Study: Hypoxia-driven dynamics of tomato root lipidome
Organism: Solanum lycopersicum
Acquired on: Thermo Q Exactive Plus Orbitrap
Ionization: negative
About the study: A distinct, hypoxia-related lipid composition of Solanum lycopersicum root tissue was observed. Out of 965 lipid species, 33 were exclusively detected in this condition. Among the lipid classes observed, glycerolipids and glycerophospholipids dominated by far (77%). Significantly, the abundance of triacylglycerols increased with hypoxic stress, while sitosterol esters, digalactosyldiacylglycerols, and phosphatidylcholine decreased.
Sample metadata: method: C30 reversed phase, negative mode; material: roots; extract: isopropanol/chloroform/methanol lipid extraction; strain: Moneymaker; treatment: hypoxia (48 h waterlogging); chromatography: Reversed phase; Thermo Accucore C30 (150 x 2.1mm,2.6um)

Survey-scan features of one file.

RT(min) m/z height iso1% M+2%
6.84 159.0400 1.5e5 - -
6.84 112.9459 1.3e5 - -
6.84 558.9652 5.4e4 - -
6.87 597.1888 5.3e4 - -
6.90 113.0230 2.3e5 - -
6.92 204.9398 6.9e4 - -
6.92 407.1688 5.2e4 - -
7.00 115.9607 1.0e5 - -
7.00 159.0408 9.4e4 - -
7.03 100.9245 3.9e5 - -
7.03 112.9885 1.5e5 - -
7.05 410.1767 7.3e4 37 -
7.05 116.9688 5.5e4 - -
7.08 655.1595 2.0e5 56 38
7.08 540.1487 1.7e5 55 -
7.08 596.3934 9.5e4 - -
7.08 313.0788 6.9e4 - -
7.10 379.1794 9.3e4 - -
7.10 424.1772 7.5e4 - -
7.13 281.2486 3.9e5 20 -
7.13 327.2542 2.3e5 22 -
7.13 397.1687 6.2e4 - -
7.16 112.9977 6.4e4 - -
7.18 115.8781 1.2e5 - -
7.21 210.9158 1.3e5 - -
7.21 144.9778 6.9e4 - -
7.23 447.3327 5.1e4 - -
7.23 287.9036 5.1e4 - -
7.26 500.3676 1.7e5 19 -
7.26 144.9162 9.0e4 - -
7.26 179.8914 7.6e4 - -
7.26 301.9040 7.4e4 - -
7.29 115.9593 1.3e5 - -
7.29 670.4453 6.9e4 - -
7.29 214.9087 5.8e4 - -
7.31 116.9237 1.1e5 - -
7.31 144.9790 8.1e4 - -
7.31 116.9677 7.1e4 - -
7.34 508.3406 4.0e5 29 -
7.34 144.9279 9.4e4 - -
7.34 520.3302 6.8e4 - -
7.34 566.3463 6.7e4 - -
7.36 244.8485 8.7e4 - -
7.39 100.9245 4.5e5 - -
7.39 115.9152 1.5e5 - -
7.39 519.3269 1.1e5 - -
7.39 127.0388 9.8e4 - -
7.39 856.5344 7.4e4 50 -
7.42 823.4399 5.3e4 - -
7.44 116.8861 7.0e4 - -
7.47 146.9222 3.4e5 - -
7.47 112.9802 1.5e5 - -
7.47 158.9812 1.3e5 - -
7.47 112.9882 1.2e5 - -
7.47 159.0407 9.6e4 - -
7.47 112.9977 7.4e4 - -
7.47 159.9817 6.3e4 - -
7.47 627.4115 6.3e4 - -
7.47 116.9689 5.7e4 - -
7.49 369.1738 1.7e5 - -
7.49 525.3794 8.4e4 35 -
7.55 703.5050 1.2e5 40 -
7.55 144.9284 9.9e4 - -
7.55 790.4670 5.1e4 - -
7.60 113.0231 2.2e5 - -
7.60 465.3043 1.8e5 - -
7.60 115.9599 1.4e5 13 -
7.60 158.9680 1.2e5 - -
7.62 414.1717 1.9e5 34 -
7.62 115.9159 1.4e5 - -
7.62 158.9689 1.4e5 - -
7.62 115.9153 1.2e5 - -
7.62 309.2072 8.3e4 - -
7.65 112.9884 1.6e5 - -
7.65 403.3065 1.5e5 23 -
7.65 158.9100 1.1e5 - -
7.65 112.9898 6.9e4 - -
7.65 768.4823 6.0e4 72 -
7.68 112.9456 1.6e5 - -
7.68 115.8792 1.4e5 - -
7.68 144.9299 8.2e4 - -
7.68 132.9274 5.6e4 - -
7.70 116.9312 7.4e4 - -
7.75 341.2697 6.1e4 - -
7.77 112.9890 1.1e5 - -
7.77 113.0241 9.8e4 - -
7.77 146.9302 8.4e4 - -
7.77 116.9326 6.4e4 - -
7.80 112.9799 1.1e5 - -
7.80 111.0074 5.2e4 - -
7.82 513.3795 9.3e4 - -
7.82 144.9161 8.3e4 - -
7.85 605.4061 2.0e5 44 -
7.88 561.3794 3.6e5 33 -
7.88 641.4273 1.7e5 35 -
7.88 116.8857 7.5e4 - -
7.88 643.3500 6.3e4 - -
7.88 112.9976 5.7e4 - -
7.88 607.3856 5.0e4 53 -
7.90 642.3465 8.8e4 - -
7.90 158.8920 7.0e4 - -
7.90 482.3639 5.4e4 - -
7.90 596.3568 5.3e4 - -
7.90 528.3690 5.1e4 53 -
7.93 369.1737 8.3e4 - -
7.98 257.9084 1.6e5 - -
7.98 115.9603 1.3e5 - -
7.98 144.9794 8.1e4 - -
7.98 144.9270 7.3e4 - -
8.01 377.1648 1.0e5 - -
8.01 116.9677 8.0e4 - -
8.01 213.9182 7.5e4 - -
8.01 418.8761 7.4e4 - -
8.01 766.4666 5.5e4 42 -
8.01 335.9122 5.2e4 - -
8.03 242.9056 6.2e4 - -
8.03 834.5495 5.0e4 - -
8.06 130.9277 4.0e5 - -
8.06 148.9379 1.0e5 - -
8.09 115.9152 1.4e5 - -
8.09 144.9282 9.4e4 - -
8.09 112.9977 6.8e4 - -
8.09 746.4976 5.6e4 52 -
8.11 160.9900 9.8e4 - -
8.11 159.0405 7.9e4 - -
8.14 158.8921 7.5e4 - -
8.14 200.8840 5.4e4 - -
8.14 159.9817 5.1e4 - -
8.17 121.0281 3.6e5 - -
8.17 610.4091 1.1e5 42 -
8.17 144.9165 9.2e4 - -
8.17 144.8657 9.1e4 - -
8.17 203.8830 7.2e4 - -
8.17 204.8819 7.1e4 - -
8.19 130.9277 3.6e5 - -
8.19 206.8827 9.7e4 - -
8.19 627.4479 8.3e4 42 -
8.19 144.8662 7.3e4 - -
8.19 116.8865 7.0e4 - -
8.22 605.4060 2.6e5 45 -
8.22 173.9253 2.5e5 - -
8.25 118.9314 1.2e5 - -
8.25 116.9315 7.2e4 - -
8.27 655.4429 4.0e5 36 11
8.27 160.8916 1.1e5 - -
8.27 158.9680 9.5e4 - -
8.27 832.5347 6.7e4 - -
8.30 159.0387 8.6e4 - -
8.32 332.8265 1.0e5 - -
8.32 744.4824 6.3e4 - -
8.35 580.3621 3.4e5 31 -
8.35 527.3952 7.4e4 - -
8.38 196.8538 5.5e4 - -
8.40 522.3565 3.8e5 28 -
8.43 112.9454 1.3e5 - -
8.43 115.8793 1.1e5 - -
8.43 119.9333 5.3e4 - -
8.45 160.8915 1.0e5 - -
8.45 116.9237 8.4e4 - -
8.48 825.4564 1.9e5 47 -
8.48 734.4770 7.6e4 72 -
8.48 923.5061 6.2e4 - -
8.51 115.9154 1.3e5 - -
8.51 513.3795 1.0e5 - -
8.53 115.9601 1.1e5 - -
8.53 744.4825 9.4e4 59 -
8.56 840.5398 1.1e5 63 -
8.59 322.7977 6.4e4 - -
8.59 100.9446 6.1e4 - -
8.61 641.4635 1.3e5 46 -
8.61 327.2905 9.6e4 - -
8.61 754.5027 5.0e4 45 -
8.64 729.1784 1.6e5 71 36
8.72 100.9245 3.9e5 - -
8.72 159.9818 5.8e4 - -
8.75 564.3671 6.9e4 - -
8.75 163.8963 6.1e4 - -
8.77 399.3479 1.2e5 - -
8.77 158.9680 1.1e5 - -
8.83 112.9880 1.5e5 - -
8.83 112.9445 1.5e5 - -
8.83 336.8556 1.4e5 - -
8.83 159.0392 1.1e5 - -
8.83 752.4871 8.1e4 54 -
8.83 338.8577 6.1e4 - -
8.85 158.9085 1.2e5 - -
8.85 399.1845 1.1e5 - -
8.85 333.8559 9.3e4 - -
8.85 157.9833 5.3e4 - -
8.88 429.1896 3.4e5 - -
8.88 248.9602 1.7e5 - -
8.88 542.1646 1.7e5 43 -
8.88 426.1930 5.9e4 - -
8.88 412.1922 5.6e4 - -
8.88 332.8553 5.6e4 - -
8.88 185.1175 5.2e4 - -
8.91 226.9781 3.8e5 - -
8.91 160.9173 2.3e5 - -
8.91 794.4979 2.1e5 45 -
8.91 334.8547 1.1e5 - -
8.91 280.8983 7.6e4 - -
8.91 132.8989 5.8e4 - -
8.91 639.4476 5.8e4 35 -
8.96 527.3952 3.2e5 30 -
8.96 158.9676 1.8e5 - -
8.96 159.0405 1.4e5 - -
8.96 158.9799 1.4e5 - -
8.96 115.9605 1.1e5 - -
8.96 148.9379 1.1e5 - -
8.96 734.4410 1.0e5 - -
8.96 176.9124 9.8e4 - -
8.96 381.1951 9.4e4 - -
8.96 116.9686 6.6e4 - -
8.96 430.1909 5.7e4 - -
8.96 100.9447 5.4e4 - -
8.96 137.8906 5.3e4 - -
8.96 141.0546 5.2e4 - -
8.96 212.8489 5.0e4 - -
8.99 216.8791 2.7e5 - -
8.99 593.4060 2.5e5 34 -
8.99 643.1786 2.2e5 56 17
8.99 283.2643 2.1e5 25 -
8.99 190.8876 1.9e5 - -
8.99 158.9813 1.8e5 - -
8.99 193.0863 1.7e5 - -
8.99 218.8774 1.6e5 - -
8.99 158.9099 1.5e5 - -
8.99 329.2699 1.4e5 26 -
8.99 188.8870 1.3e5 - -
8.99 115.8790 1.2e5 - -
8.99 116.9237 8.1e4 - -
8.99 189.8882 8.1e4 - -
8.99 953.5474 8.0e4 50 -
8.99 192.8896 8.0e4 - -
8.99 186.8872 7.9e4 - -
8.99 330.8570 7.7e4 - -
8.99 827.4713 7.5e4 - -
8.99 115.9405 7.4e4 - -
8.99 116.8862 6.5e4 - -
8.99 335.8561 6.2e4 - -
8.99 629.1266 5.2e4 - -
9.01 158.9898 6.2e4 - -
9.01 144.9300 5.5e4 - -
9.04 394.2751 2.1e5 35 -
9.07 112.9803 1.4e5 - -
9.14 683.4739 1.3e5 50 -
9.17 624.4248 3.7e5 31 -
9.17 619.4216 3.6e5 39 9
9.17 127.0387 9.5e4 - -
9.18 112.9973 6.3e4 - -
9.18 192.1022 5.2e4 - -
9.21 117.9177 4.0e5 - -
9.21 112.9802 1.5e5 - -
9.21 115.9152 1.1e5 - -
9.21 399.3479 1.0e5 29 -
9.21 706.4462 8.0e4 61 -
9.21 144.9161 6.5e4 - -
9.21 144.9283 6.3e4 - -
9.21 144.8662 5.9e4 - -
9.26 837.4827 2.0e5 51 23
9.29 112.9896 6.8e4 - -
9.32 853.4874 3.6e5 51 16
9.34 594.3779 2.3e5 30 -
9.37 146.9221 2.9e5 - -
9.37 257.9084 1.1e5 - -
9.37 597.1888 9.6e4 54 -
9.37 653.4636 5.8e4 - -
9.40 173.9253 2.1e5 - -
9.42 857.4669 8.3e4 - -
9.42 756.4823 5.6e4 - -
9.45 820.5140 1.8e5 46 18
9.45 903.4567 7.9e4 46 -
9.45 112.9977 7.2e4 - -
9.48 669.4589 1.1e5 39 -
9.50 332.8267 9.5e4 - -
9.50 608.3936 8.8e4 44 -
9.50 842.5550 8.6e4 42 -
9.50 158.8921 7.2e4 - -
9.50 633.4370 7.0e4 - -
9.53 117.9177 4.2e5 - -
9.53 199.8504 3.1e5 - -
9.53 801.4559 2.1e5 42 -
9.53 663.4035 8.9e4 48 -
9.53 200.8510 8.0e4 - -
9.53 816.5402 7.7e4 36 -
9.53 330.8570 6.7e4 - -
9.53 193.9308 6.0e4 - -
9.56 303.8985 3.1e5 22 -
9.56 697.4899 1.5e5 38 -
9.56 157.8999 8.6e4 - -
9.56 417.8758 8.1e4 36 -
9.56 198.8637 6.7e4 - -
9.58 115.9159 8.3e4 - -
9.61 112.9448 1.6e5 - -
9.61 256.9062 1.3e5 - -
9.61 341.3062 5.2e4 - -
9.64 607.4218 1.7e5 47 -
9.64 112.9802 1.6e5 - -
9.64 778.4665 7.8e4 - -
9.64 144.9270 5.1e4 - -
9.66 115.9150 1.0e5 - -
9.66 517.3895 7.8e4 - -
9.69 113.0239 1.3e5 - -
9.69 754.5035 5.0e4 50 -
9.75 112.9802 1.4e5 - -
9.75 765.4715 7.5e4 58 -
9.75 369.3010 5.1e4 - -
9.77 762.4719 1.6e5 58 -
9.77 194.0815 1.5e5 - -
9.77 114.9885 1.3e5 - -
9.77 115.8798 9.0e4 - -
9.77 112.9977 6.6e4 - -
9.80 804.1978 2.3e5 - -
9.80 116.9680 5.8e4 - -
9.82 619.4216 3.3e5 38 8
9.82 713.4394 7.8e4 - -
9.82 728.4871 7.3e4 - -
9.85 683.4742 2.7e5 48 10
9.90 117.9177 4.1e5 - -
9.93 159.0409 7.9e4 - -
9.93 144.9282 6.8e4 - -
9.96 112.9802 1.7e5 - -
9.96 112.9801 1.6e5 - -
9.96 158.9680 1.2e5 - -
9.96 829.4874 9.9e4 49 -
9.96 158.9104 9.2e4 - -
9.96 144.8651 7.7e4 - -
9.96 304.8988 6.6e4 - -
9.96 144.9161 6.4e4 - -
9.96 111.0074 5.4e4 - -
9.96 180.8831 5.0e4 - -
9.98 803.1971 3.2e5 - -
9.98 805.1956 2.0e5 46 -
9.98 115.9159 1.2e5 - -
9.98 158.9813 1.1e5 - -
9.98 955.5637 1.1e5 36 -
9.98 116.9237 8.4e4 - -
9.98 239.0594 8.0e4 - -
9.98 871.1846 7.4e4 72 -
9.98 165.0399 5.3e4 - -
9.98 577.4147 5.1e4 - -
9.98 604.4621 5.1e4 - -
10.01 114.9327 4.8e5 - -
10.01 115.9153 1.3e5 - -
10.01 158.9689 1.0e5 - -
10.01 260.8992 8.2e4 - -
10.01 590.4461 7.4e4 25 -
10.01 803.4721 5.8e4 - -
10.04 633.4372 1.8e5 34 -
10.04 417.8759 6.8e4 - -
10.04 144.9792 6.7e4 - -
10.04 116.9685 6.5e4 - -
10.04 116.9314 6.0e4 - -
10.06 113.0229 2.3e5 - -
10.06 112.9883 1.7e5 - -
10.06 332.8266 8.7e4 - -
10.06 206.8826 7.0e4 - -
10.06 158.8921 6.8e4 - -
10.12 638.4404 1.9e5 36 -
10.12 597.1887 1.5e5 40 -
10.15 112.9461 1.4e5 - -
10.17 730.5111 5.1e4 63 -
10.20 669.4951 7.5e4 43 -
10.20 193.9306 7.3e4 - -
10.22 146.9222 2.8e5 - -
10.22 839.4983 2.6e5 47 18
10.23 551.1986 1.1e5 - -
10.25 697.4897 3.4e5 42 14
10.25 708.4613 3.1e5 47 12
10.25 817.4873 2.4e5 50 15
10.29 728.5322 9.7e4 53 -
10.29 437.2057 6.9e4 - -
10.32 109.0664 1.6e5 - -
10.32 112.9793 1.4e5 - -
10.32 608.3935 1.4e5 43 -
10.32 109.1779 9.3e4 - -
10.35 691.4345 1.3e5 49 -
10.40 274.8958 6.3e4 - -
10.40 112.9976 5.5e4 - -
10.43 136.8904 1.7e5 - -
10.43 187.8880 1.2e5 - -
10.43 334.8546 1.0e5 - -
10.43 189.8881 9.4e4 - -
10.43 186.8872 8.1e4 - -
10.43 338.8578 6.8e4 - -
10.43 332.8551 6.4e4 - -
10.43 212.8490 6.2e4 - -
10.43 144.9166 5.3e4 - -
10.45 621.4372 4.8e5 45 12
10.45 220.8770 3.4e5 - -
10.45 219.8781 3.2e5 - -
10.45 216.8791 3.0e5 - -
10.45 221.8783 2.0e5 - -
10.45 224.8798 2.0e5 - -
10.45 188.8869 1.3e5 - -
10.45 184.8889 1.3e5 - -
10.45 333.8558 1.1e5 - -
10.45 157.9000 8.3e4 - -
10.45 335.8561 7.7e4 - -
10.45 192.8896 7.3e4 - -
